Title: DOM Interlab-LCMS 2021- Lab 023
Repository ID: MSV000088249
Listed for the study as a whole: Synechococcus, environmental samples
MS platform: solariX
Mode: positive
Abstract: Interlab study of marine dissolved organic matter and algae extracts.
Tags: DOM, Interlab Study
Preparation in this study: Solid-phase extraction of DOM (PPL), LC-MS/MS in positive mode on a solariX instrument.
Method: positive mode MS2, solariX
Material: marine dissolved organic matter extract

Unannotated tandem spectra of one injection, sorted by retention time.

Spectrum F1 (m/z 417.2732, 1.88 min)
(163.0611,100),(255.1089,52),(258.1116,27),(360.1523,14),(325.1148,11),(164.0644,8),(259.1150,7),(396.0374,6),(257.2491,6),(176.9695,5),(256.1124,4),(217.0946,4)

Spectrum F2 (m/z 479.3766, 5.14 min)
(204.0879,100),(186.0772,23),(168.0665,15),(205.0912,8),(276.1094,5),(176.9695,4)

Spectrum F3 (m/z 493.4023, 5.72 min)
(204.0879,100),(186.0772,23),(168.0666,12),(205.0912,10),(290.1252,7),(176.9695,4)

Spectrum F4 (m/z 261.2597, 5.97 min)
(244.1194,100),(198.1136,94),(176.9696,26)

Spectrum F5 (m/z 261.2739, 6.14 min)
(244.1194,100),(198.1136,68),(184.0979,21),(245.1227,13),(170.1186,9),(257.2492,8),(243.1354,6),(176.9695,6),(169.0870,6),(199.1170,6)

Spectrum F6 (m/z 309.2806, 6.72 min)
(166.0872,100),(167.0906,11),(292.1197,8),(176.9694,5),(257.2490,5)

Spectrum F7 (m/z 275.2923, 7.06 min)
(258.1351,100),(212.1294,36),(198.1137,29),(259.1385,13),(184.1343,10),(243.1353,7),(213.1328,5),(169.0870,4),(176.9695,3),(156.0665,3),(257.1511,3)

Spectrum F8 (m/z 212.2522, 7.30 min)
(195.0928,100),(196.0962,17),(166.1237,4)

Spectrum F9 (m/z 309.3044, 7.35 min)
(180.1030,100),(212.1195,14),(181.1063,12),(292.1197,8),(163.0763,6),(186.0925,3),(232.0982,3),(246.1139,2)

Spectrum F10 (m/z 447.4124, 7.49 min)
(266.1304,100),(172.1343,36),(149.0629,24),(176.9694,19),(245.1398,19)

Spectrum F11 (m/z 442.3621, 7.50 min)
(245.1398,100),(407.1935,20),(246.1432,12),(266.1304,8),(227.1291,7),(263.1505,6),(176.9695,5)

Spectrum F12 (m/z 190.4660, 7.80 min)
(183.1027,100),(169.0869,60),(187.0976,53),(176.9695,47)
